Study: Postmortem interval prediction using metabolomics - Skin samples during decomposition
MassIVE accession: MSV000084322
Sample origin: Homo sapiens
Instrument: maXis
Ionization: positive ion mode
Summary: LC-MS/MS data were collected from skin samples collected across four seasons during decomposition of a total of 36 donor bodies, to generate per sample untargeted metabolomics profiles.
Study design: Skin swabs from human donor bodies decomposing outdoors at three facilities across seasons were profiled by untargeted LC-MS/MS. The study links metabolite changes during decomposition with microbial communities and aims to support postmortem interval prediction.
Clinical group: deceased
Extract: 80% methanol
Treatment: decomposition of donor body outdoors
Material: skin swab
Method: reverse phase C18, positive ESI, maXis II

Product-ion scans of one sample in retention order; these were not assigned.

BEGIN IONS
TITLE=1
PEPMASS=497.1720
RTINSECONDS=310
497.177 100
277.065 14
171.137 10
375.142 10
195.094 5
261.061 5
172.128 4
233.070 4
127.060 4
310.184 4
261.086 4
353.259 4
183.096 4
247.048 4
98.976 3
175.091 3
287.159 3
479.301 3
239.094 3
465.314 3
262.122 3
192.157 3
341.201 3
436.240 3
219.130 3
133.088 3
171.104 3
248.144 3
495.261 3
87.047 3
107.066 3
403.189 3
433.264 3
293.173 3
344.853 3
495.135 3
END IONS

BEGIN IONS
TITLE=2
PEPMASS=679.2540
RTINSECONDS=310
365.135 100
337.104 56
366.135 25
677.397 12
335.201 10
367.242 9
338.108 8
367.199 8
369.167 8
677.267 6
349.144 5
337.226 4
139.026 4
367.141 4
294.134 4
195.118 4
677.329 4
295.223 3
368.111 3
369.224 3
367.118 3
368.203 3
387.195 3
261.111 3
339.208 3
237.042 3
393.235 3
223.098 3
272.084 3
371.235 3
END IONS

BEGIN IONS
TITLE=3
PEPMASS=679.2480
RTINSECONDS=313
365.136 100
337.104 45
366.140 24
365.222 10
365.068 9
338.097 8
367.143 7
369.229 7
367.247 6
366.249 5
381.123 5
367.223 4
643.312 4
677.316 4
677.370 4
169.078 4
237.111 4
337.235 4
185.085 3
351.131 3
381.231 3
327.082 3
153.059 3
663.381 3
END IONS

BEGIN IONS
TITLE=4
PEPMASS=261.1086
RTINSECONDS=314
261.111 100
187.139 5
188.130 5
243.162 4
183.141 3
225.095 3
259.068 2
END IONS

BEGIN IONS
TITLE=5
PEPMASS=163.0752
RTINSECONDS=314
163.077 100
105.035 29
END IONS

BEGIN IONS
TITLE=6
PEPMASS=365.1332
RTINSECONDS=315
365.131 100
98.985 36
349.248 19
211.106 11
247.195 8
177.091 6
167.107 6
363.238 6
163.106 5
313.187 5
363.304 5
171.142 5
359.142 5
136.923 5
159.118 5
291.205 5
257.189 4
125.066 4
211.054 4
305.177 4
312.159 4
190.934 4
266.224 4
341.140 4
344.869 4
172.941 4
339.226 4
105.066 4
239.167 4
124.079 3
229.200 3
235.158 3
186.162 3
115.111 3
214.861 3
275.187 3
END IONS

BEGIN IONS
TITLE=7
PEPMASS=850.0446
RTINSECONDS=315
808.001 100
850.046 38
809.010 16
675.986 14
543.962 10
451.961 8
563.971 8
583.959 6
655.956 5
256.953 5
177.066 4
309.926 4
175.985 4
808.814 4
206.111 4
319.926 4
415.122 4
359.920 4
544.972 4
807.839 4
807.781 4
179.043 3
420.160 3
481.993 3
523.974 3
306.181 3
317.935 3
339.931 3
675.818 3
471.957 3
542.937 3
558.336 3
810.020 3
563.897 3
177.086 3
246.930 3
END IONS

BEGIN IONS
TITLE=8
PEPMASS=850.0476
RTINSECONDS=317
807.995 100
850.040 56
675.968 24
808.956 21
808.994 18
676.981 16
563.952 14
807.866 13
359.917 11
319.921 11
697.001 10
543.965 8
505.247 8
236.954 8
291.198 8
425.230 8
507.290 8
365.149 7
227.127 7
272.919 7
523.957 7
185.179 7
530.393 6
807.780 6
809.102 6
506.197 6
563.186 6
320.915 6
399.301 6
655.948 6
397.218 6
676.922 6
169.092 5
291.099 5
289.052 5
509.311 5
END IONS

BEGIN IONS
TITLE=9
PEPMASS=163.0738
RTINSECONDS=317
163.073 100
105.034 42
142.906 7
END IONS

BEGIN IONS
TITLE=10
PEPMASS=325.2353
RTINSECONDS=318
325.232 100
323.166 28
251.195 24
135.124 18
177.089 16
233.173 13
235.223 12
242.108 12
125.096 12
203.056 12
223.192 12
183.108 12
109.101 11
143.130 11
249.191 9
313.227 9
227.154 9
111.074 9
165.085 9
95.083 9
159.123 9
308.213 9
323.227 9
207.133 8
234.195 8
259.007 8
93.055 8
169.117 8
113.095 8
251.147 8
265.250 8
91.058 7
206.202 7
267.253 7
278.179 7
161.120 7
END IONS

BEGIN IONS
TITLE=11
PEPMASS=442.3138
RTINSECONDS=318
442.309 100
233.080 12
232.074 4
398.080 3
301.218 3
173.055 3
114.058 3
288.165 3
131.128 3
235.149 3
296.155 3
440.245 2
269.132 2
394.260 2
231.031 2
207.160 2
322.237 2
431.921 2
239.056 2
424.337 2
211.014 2
167.059 2
233.028 2
407.207 2
280.251 2
341.225 2
409.307 2
261.091 2
424.291 2
128.070 2
285.157 2
400.150 2
423.239 2
395.287 2
186.221 2
253.190 2
END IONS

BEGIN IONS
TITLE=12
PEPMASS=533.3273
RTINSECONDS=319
530.358 100
531.362 45
321.110 17
531.253 15
233.074 14
530.278 13
125.089 11
217.110 10
191.108 10
514.321 8
381.277 7
91.055 7
530.237 7
375.197 6
391.193 6
266.207 6
203.928 6
196.140 6
349.241 6
226.215 6
298.261 5
358.221 5
449.292 5
153.034 5
203.110 5
140.113 5
245.132 5
261.154 5
446.303 5
530.194 5
173.137 5
277.150 5
365.125 5
227.122 4
288.170 4
512.336 4
END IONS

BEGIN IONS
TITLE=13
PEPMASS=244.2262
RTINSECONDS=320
244.224 100
227.206 13
226.214 9
99.084 8
209.155 7
189.101 7
95.093 7
105.074 7
231.046 5
228.193 5
184.177 5
END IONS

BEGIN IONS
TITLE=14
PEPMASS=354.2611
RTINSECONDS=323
354.259 100
352.216 17
191.068 15
97.081 13
147.094 12
95.023 12
337.262 11
270.124 11
109.099 11
229.168 11
339.247 11
99.081 10
351.181 10
237.148 10
179.138 9
207.126 9
149.078 9
279.193 9
350.051 9
113.097 9
292.189 9
131.091 8
341.147 8
121.105 8
261.223 8
309.198 8
339.135 8
229.195 8
223.133 8
245.224 8
253.220 8
107.089 8
259.202 8
135.080 7
226.135 7
239.117 7
END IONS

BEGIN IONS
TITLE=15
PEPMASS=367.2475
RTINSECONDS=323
367.250 100
98.985 90
365.228 50
365.135 38
365.113 35
125.085 23
253.115 23
215.025 18
365.285 18
183.083 18
349.249 17
135.101 16
223.100 16
299.231 16
275.205 16
93.067 15
326.006 14
99.085 14
83.089 13
117.066 13
179.127 13
229.182 13
193.087 13
116.997 13
113.102 12
165.074 12
167.109 12
349.221 12
137.143 12
287.152 12
365.321 12
294.189 11
332.767 11
283.024 11
163.113 10
181.102 10
END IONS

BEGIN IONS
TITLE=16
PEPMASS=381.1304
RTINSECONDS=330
293.186 100
281.135 69
373.262 66
92.057 62
321.261 57
379.299 57
257.103 56
250.013 52
299.001 52
363.256 52
209.079 51
379.248 51
169.052 50
137.100 49
181.091 48
235.136 45
125.097 43
245.236 42
320.144 40
367.255 38
241.121 37
305.142 37
295.134 35
239.114 33
361.239 31
347.268 30
379.164 30
327.264 29
END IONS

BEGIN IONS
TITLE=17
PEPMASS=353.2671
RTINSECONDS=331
261.224 100
351.212 42
262.232 29
243.212 27
249.112 18
335.223 18
99.083 16
121.095 15
163.144 15
173.129 14
131.080 13
351.129 13
109.073 12
159.113 12
171.131 12
109.099 11
201.157 11
133.105 11
233.231 11
110.110 10
149.120 10
293.210 10
332.222 10
99.045 10
206.859 9
85.068 9
248.088 9
351.174 9
82.074 9
244.228 9
249.221 9
93.072 9
292.114 9
218.123 9
334.220 9
294.991 9
END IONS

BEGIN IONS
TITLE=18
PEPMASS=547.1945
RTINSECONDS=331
337.104 100
233.077 24
338.109 20
337.234 7
339.108 6
337.044 6
335.175 5
339.214 5
544.305 5
231.108 5
371.254 5
385.201 4
84.058 4
171.134 4
399.044 4
95.088 4
109.103 4
165.134 4
193.133 4
228.142 4
304.235 4
334.222 4
234.071 4
158.090 4
191.022 4
262.123 4
123.085 3
217.071 3
339.267 3
219.066 3
265.186 3
END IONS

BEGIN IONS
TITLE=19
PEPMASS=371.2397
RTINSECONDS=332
371.239 100
189.114 21
125.096 17
369.231 14
117.059 11
203.183 8
369.339 8
228.125 7
171.100 6
199.093 6
237.225 6
242.043 6
110.065 6
190.119 6
263.224 6
141.130 6
128.124 6
95.076 5
222.123 5
266.193 5
227.133 5
302.094 5
329.306 5
263.140 5
205.057 5
351.240 5
123.113 5
240.933 5
149.062 5
345.025 5
127.116 4
278.195 4
333.248 4
198.108 4
335.225 4
352.249 4
END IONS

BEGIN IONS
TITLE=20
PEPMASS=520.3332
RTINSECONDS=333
520.327 100
184.073 75
518.325 62
306.275 56
101.099 30
185.128 30
233.068 30
501.249 29
501.330 28
309.173 28
355.162 28
141.045 27
193.161 27
480.445 27
172.164 25
228.193 24
261.240 24
291.109 24
214.080 23
243.193 23
307.271 23
475.118 23
517.216 23
185.074 22
227.199 22
314.268 22
270.085 21
277.081 21
367.180 21
518.266 21
335.094 20
331.098 20
409.290 20
162.051 20
386.163 19
132.101 18
END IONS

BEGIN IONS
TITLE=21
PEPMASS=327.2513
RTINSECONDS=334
95.089 100
99.075 73
295.206 70
169.157 63
295.245 63
189.113 62
269.225 62
93.073 60
196.109 58
257.044 57
111.114 57
269.201 55
107.088 54
277.204 53
113.106 50
195.105 47
113.092 46
143.110 46
93.055 45
185.159 43
309.059 43
97.099 42
209.144 40
125.055 37
311.195 35
133.169 34
185.116 34
217.199 34
153.086 33
305.152 32
191.168 31
235.207 31
293.206 30
97.034 29
123.116 28
304.276 28
END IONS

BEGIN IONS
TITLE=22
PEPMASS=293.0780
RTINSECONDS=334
293.076 100
175.133 30
165.086 28
111.080 25
167.104 25
236.063 23
91.052 22
227.910 22
181.050 21
224.143 21
239.176 20
263.180 20
291.187 20
210.114 20
277.161 20
163.107 19
178.158 19
150.056 18
247.159 18
223.136 16
225.072 16
110.108 16
193.149 15
258.153 15
275.187 15
288.825 15
247.207 15
283.121 15
249.104 14
137.078 14
127.109 13
253.218 12
161.090 12
180.014 12
276.006 7
183.140 4
END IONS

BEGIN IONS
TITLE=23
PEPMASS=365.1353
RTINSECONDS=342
365.131 100
127.116 19
151.117 5
291.100 5
166.144 5
243.095 5
98.988 4
127.085 4
155.103 4
220.113 4
167.073 4
266.121 4
249.132 4
332.204 4
171.135 3
207.142 3
225.084 3
319.221 3
255.222 3
125.094 3
267.018 3
318.151 2
363.210 2
320.227 2
END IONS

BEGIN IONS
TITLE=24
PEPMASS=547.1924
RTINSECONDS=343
337.101 100
233.083 20
338.095 16
545.356 11
509.309 8
544.349 8
338.054 7
189.114 6
339.109 6
133.090 6
511.308 6
148.073 6
353.273 5
213.109 5
335.218 5
201.135 5
250.132 5
109.096 4
280.244 4
286.176 4
369.232 4
385.232 4
231.132 4
199.165 4
207.107 4
369.263 4
250.231 4
309.211 4
279.209 4
525.177 4
231.115 4
481.256 4
325.197 4
325.161 3
337.189 3
438.235 3
END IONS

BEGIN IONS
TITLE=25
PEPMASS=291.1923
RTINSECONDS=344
291.192 100
191.104 3
289.240 3
229.094 3
201.172 3
163.147 2
287.084 2
95.054 2
247.078 2
255.215 2
107.050 2
261.086 2
231.997 2
275.217 2
265.209 1
163.115 1
186.012 1
264.145 1
END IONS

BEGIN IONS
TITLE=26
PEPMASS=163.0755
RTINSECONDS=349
163.076 100
105.037 32
END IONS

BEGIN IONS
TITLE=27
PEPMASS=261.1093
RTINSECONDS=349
243.157 100
243.209 53
170.123 46
244.163 45
108.093 43
105.067 39
151.144 36
179.156 35
187.140 29
152.114 22
239.152 14
END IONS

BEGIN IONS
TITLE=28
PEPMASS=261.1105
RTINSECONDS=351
261.109 100
244.145 7
245.232 6
207.144 5
205.168 4
197.018 4
243.163 3
219.057 3
161.141 3
171.089 3
225.145 3
243.190 2
END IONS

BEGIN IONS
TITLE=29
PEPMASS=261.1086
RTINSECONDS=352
261.107 100
243.158 12
178.124 4
187.118 4
242.136 3
103.006 3
123.114 3
229.091 2
184.061 2
184.090 2
203.854 1
END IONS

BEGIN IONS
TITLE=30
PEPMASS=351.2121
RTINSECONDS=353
121.100 100
351.216 79
164.076 73
279.221 68
169.121 58
349.197 57
193.091 52
93.074 51
311.169 47
333.187 45
177.133 43
233.031 41
195.086 40
195.135 39
243.217 38
233.229 38
235.088 38
252.146 36
335.257 36
199.118 34
292.170 34
229.080 34
291.206 33
181.144 32
225.136 32
95.084 32
167.072 32
233.090 32
333.266 32
219.207 30
181.085 29
207.087 29
109.106 29
233.203 29
261.215 29
279.170 28
END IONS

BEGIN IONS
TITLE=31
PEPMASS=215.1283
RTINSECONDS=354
215.128 100
103.041 46
159.099 21
160.109 16
122.101 15
149.021 14
167.017 8
187.124 8
197.141 8
131.003 7
END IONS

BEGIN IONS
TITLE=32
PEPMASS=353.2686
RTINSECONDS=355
353.270 100
245.223 27
279.213 21
175.154 20
95.069 17
243.212 16
263.238 16
351.113 15
131.067 14
237.073 14
233.224 13
181.055 13
255.043 13
154.116 12
318.221 12
180.065 12
246.233 12
95.088 12
167.109 12
111.085 12
191.167 12
237.103 11
285.102 11
99.063 11
263.173 11
155.150 10
201.119 10
251.226 10
334.164 10
195.105 10
350.299 10
181.143 10
93.060 9
98.986 9
137.136 9
169.161 8
END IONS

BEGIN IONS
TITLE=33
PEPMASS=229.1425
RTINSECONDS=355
229.141 100
210.154 22
211.094 20
173.130 18
186.188 17
187.166 14
173.104 12
134.998 12
119.080 10
171.032 9
221.897 4
175.122 4
END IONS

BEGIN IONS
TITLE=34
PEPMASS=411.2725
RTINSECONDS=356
411.273 100
281.132 37
169.046 18
295.150 12
255.117 6
241.093 5
156.042 5
170.052 4
296.156 3
282.137 3
153.087 3
211.092 3
409.207 3
269.137 3
393.268 3
188.026 3
231.080 2
113.023 2
171.151 2
393.224 2
244.113 2
197.012 2
270.136 2
161.168 2
171.025 2
353.275 2
224.862 2
314.182 2
353.229 2
109.103 2
159.087 2
181.105 2
162.139 2
200.869 2
213.078 2
243.150 2
END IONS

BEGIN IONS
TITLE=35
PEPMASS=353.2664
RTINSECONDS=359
353.268 100
279.231 22
251.232 10
183.139 9
153.123 8
135.111 7
261.221 6
95.087 5
263.235 5
97.104 4
93.068 4
245.226 4
163.152 3
181.159 3
139.123 3
111.110 3
351.184 3
262.214 2
108.095 2
173.110 2
257.259 2
169.162 2
167.080 2
190.121 2
243.212 2
263.209 2
173.132 2
195.118 2
145.101 2
159.126 2
141.129 2
99.079 2
169.117 2
223.090 2
233.220 2
107.084 2
END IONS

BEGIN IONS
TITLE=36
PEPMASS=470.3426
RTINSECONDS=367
470.342 100
217.141 20
453.283 14
233.054 12
93.070 11
164.073 11
128.044 11
189.094 11
155.107 10
282.139 10
217.112 10
295.127 9
325.236 9
173.089 9
280.152 9
367.070 9
161.076 8
173.013 8
163.072 8
257.141 8
280.205 8
413.218 8
209.158 8
167.104 8
201.120 8
217.198 8
299.161 8
205.183 7
244.136 7
281.226 7
449.340 7
435.258 7
116.048 7
405.169 7
203.065 6
354.272 6
END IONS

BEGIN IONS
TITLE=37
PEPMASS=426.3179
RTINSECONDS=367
426.314 100
163.073 37
182.149 13
223.211 13
84.081 12
223.172 12
180.993 11
170.047 9
159.042 9
163.041 9
323.067 9
117.089 8
175.132 8
265.179 8
213.111 7
407.278 7
392.291 7
293.215 6
277.094 6
124.042 6
407.322 6
241.069 6
209.089 5
391.175 5
406.270 5
227.104 5
344.169 5
238.050 4
409.240 3
173.103 3
254.181 3
83.063 2
END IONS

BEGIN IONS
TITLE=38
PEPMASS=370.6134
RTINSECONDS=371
163.076 100
105.035 58
353.252 32
164.076 22
311.053 16
164.048 13
279.235 11
243.208 10
98.048 10
111.085 10
251.162 9
121.102 8
306.300 8
106.042 8
121.072 7
135.106 7
165.963 7
243.127 7
321.126 7
199.160 7
145.103 7
233.224 7
241.083 7
354.271 7
167.133 7
229.134 7
253.023 7
352.247 7
150.139 6
243.181 6
354.246 6
179.142 6
106.027 6
157.082 6
196.130 5
221.163 5
END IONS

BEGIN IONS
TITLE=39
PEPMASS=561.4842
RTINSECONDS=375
561.489 100
165.089 16
133.088 16
280.230 12
223.173 11
181.130 11
376.242 10
287.195 10
247.207 9
353.216 9
132.058 9
463.388 9
275.260 8
543.385 8
463.230 8
291.128 8
442.185 8
308.273 7
209.125 7
177.101 7
271.118 7
385.220 7
164.100 6
543.498 6
466.251 6
181.106 6
239.124 6
451.238 6
235.174 6
245.137 6
308.242 6
339.221 6
517.294 6
161.130 6
183.113 6
500.386 6
END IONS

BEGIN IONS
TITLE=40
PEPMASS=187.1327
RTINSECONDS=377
123.112 100
109.104 70
152.967 61
130.060 53
133.099 43
169.124 41
END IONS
